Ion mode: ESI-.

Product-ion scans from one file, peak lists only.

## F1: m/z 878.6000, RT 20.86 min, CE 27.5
78.9591 20
63.9925 22
61.9883 999

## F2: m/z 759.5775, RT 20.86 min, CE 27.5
96.9696 348
78.9590 250
61.9883 999

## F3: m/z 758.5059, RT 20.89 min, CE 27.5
96.9696 47
78.9590 68
61.9883 999

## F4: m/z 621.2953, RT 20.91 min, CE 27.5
98.3364 259
61.9883 999

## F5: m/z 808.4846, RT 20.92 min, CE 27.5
61.9883 999

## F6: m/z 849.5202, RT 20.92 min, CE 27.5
146.9661 41
98.3361 40
78.9589 49
61.9882 999

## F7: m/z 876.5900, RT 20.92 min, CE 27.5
78.9590 25
61.9883 999

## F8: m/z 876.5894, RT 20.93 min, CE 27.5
78.9591 25
61.9883 999

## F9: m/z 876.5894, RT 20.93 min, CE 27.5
78.9590 29
61.9883 999

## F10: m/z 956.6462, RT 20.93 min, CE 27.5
146.9659 999
98.3349 896

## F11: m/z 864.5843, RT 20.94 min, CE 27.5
146.9664 22
98.3351 27
61.9883 999

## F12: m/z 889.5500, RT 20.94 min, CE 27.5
98.3335 59
78.9588 60
61.9882 999

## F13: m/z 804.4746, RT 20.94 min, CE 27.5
98.3354 36
61.9883 999

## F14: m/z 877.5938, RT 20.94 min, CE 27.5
78.9591 24
61.9883 999

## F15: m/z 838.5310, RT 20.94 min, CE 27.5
98.3364 25
61.9883 999

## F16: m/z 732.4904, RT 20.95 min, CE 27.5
98.3347 37
61.9883 999

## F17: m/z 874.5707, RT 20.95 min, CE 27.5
98.3365 24
78.9590 33
61.9883 999

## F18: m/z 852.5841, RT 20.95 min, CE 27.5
98.3363 32
61.9883 999

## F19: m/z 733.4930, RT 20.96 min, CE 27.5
98.3377 50
61.9883 999

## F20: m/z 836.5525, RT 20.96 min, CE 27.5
98.3337 26
61.9883 999

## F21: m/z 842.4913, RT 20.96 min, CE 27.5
98.3344 34
61.9883 999

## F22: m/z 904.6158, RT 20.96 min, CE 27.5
146.9661 885
98.3357 999

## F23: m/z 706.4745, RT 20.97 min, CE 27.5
98.3348 67
61.9883 999

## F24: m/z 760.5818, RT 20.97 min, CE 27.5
96.9696 180
78.9590 120
61.9883 999

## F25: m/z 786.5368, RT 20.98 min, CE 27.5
98.3344 31
61.9883 999

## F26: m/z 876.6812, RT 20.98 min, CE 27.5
78.9590 27
61.9883 999

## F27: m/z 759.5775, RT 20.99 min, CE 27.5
98.3363 47
96.9696 326
78.9590 225
61.9883 999

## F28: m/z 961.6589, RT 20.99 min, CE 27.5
146.9660 999

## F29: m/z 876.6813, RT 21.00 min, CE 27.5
98.3350 21
78.9590 23
61.9883 999

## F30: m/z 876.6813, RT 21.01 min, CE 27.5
78.9590 25
61.9883 999

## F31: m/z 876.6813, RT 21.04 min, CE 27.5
78.9591 26
61.9883 999

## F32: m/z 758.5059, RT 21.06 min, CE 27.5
98.3354 33
96.9696 41
78.9591 50
61.9883 999

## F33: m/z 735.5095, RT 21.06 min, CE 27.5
255.2321 61
199.1703 81
169.1232 45
61.9883 999

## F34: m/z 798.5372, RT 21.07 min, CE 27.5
98.3357 23
61.9883 999

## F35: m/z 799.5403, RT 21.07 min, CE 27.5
98.3358 34
78.9590 91
61.9883 999

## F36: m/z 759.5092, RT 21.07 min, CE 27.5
96.9696 241
78.9590 167
61.9883 999

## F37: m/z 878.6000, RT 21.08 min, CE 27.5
63.9925 20
61.9883 999

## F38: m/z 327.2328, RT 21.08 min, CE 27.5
283.2417 999

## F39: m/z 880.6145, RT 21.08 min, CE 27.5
98.3347 41
61.9883 999

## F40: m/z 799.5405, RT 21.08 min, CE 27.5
255.2328 28
168.0429 34
78.9590 105
61.9883 999

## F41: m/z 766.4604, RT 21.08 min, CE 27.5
98.3362 29
61.9883 999

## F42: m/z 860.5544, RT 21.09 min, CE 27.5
98.3345 21
78.9590 33
61.9883 999

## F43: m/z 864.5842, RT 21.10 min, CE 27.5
98.3362 35
61.9883 999

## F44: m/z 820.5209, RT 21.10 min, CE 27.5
98.3354 23
61.9883 999

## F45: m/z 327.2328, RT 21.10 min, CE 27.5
327.2319 650
283.2434 999
98.3361 554

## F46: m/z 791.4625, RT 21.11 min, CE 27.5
78.9591 107
61.9883 999

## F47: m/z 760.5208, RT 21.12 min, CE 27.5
96.9696 59
78.9590 54
61.9883 999

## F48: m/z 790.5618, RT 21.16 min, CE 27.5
61.9883 999

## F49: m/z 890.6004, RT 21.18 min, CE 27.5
61.9883 999

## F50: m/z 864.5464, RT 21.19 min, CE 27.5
98.3344 21
61.9883 999

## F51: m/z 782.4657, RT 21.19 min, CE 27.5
61.9883 999

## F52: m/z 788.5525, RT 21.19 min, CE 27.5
61.9883 999

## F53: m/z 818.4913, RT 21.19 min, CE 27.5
98.3350 20
61.9883 999

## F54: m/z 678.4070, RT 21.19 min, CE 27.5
61.9883 999

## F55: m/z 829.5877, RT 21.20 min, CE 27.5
61.9883 999

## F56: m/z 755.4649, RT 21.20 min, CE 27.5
98.3360 27
61.9883 999

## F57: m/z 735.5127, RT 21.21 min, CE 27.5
255.2326 85
199.1698 104
169.1232 56
61.9883 999

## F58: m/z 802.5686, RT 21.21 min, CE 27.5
61.9883 999

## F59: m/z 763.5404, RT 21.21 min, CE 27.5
255.2333 30
61.9883 999

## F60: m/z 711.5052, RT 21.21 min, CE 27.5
199.1704 56
125.0972 51
61.9883 999

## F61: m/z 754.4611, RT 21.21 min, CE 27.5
61.9883 999

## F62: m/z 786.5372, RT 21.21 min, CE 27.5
61.9883 999

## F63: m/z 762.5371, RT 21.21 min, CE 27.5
61.9883 999

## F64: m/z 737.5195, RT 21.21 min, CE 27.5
255.2328 64
199.1710 78
98.3357 59
61.9883 999

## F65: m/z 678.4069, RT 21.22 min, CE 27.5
98.3327 32
61.9883 999

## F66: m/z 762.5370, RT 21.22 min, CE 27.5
61.9883 999

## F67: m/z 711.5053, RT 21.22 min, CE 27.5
125.0970 61
61.9883 999

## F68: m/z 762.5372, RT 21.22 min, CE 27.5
61.9883 999

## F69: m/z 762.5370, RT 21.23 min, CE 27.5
61.9883 999

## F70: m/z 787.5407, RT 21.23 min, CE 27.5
98.3336 24
61.9883 999

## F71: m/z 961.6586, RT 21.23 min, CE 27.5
146.9660 999
98.3343 38

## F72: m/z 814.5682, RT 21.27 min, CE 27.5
61.9883 999

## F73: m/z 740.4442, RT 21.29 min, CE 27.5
98.3352 21
61.9883 999

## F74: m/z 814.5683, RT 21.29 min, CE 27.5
61.9883 999
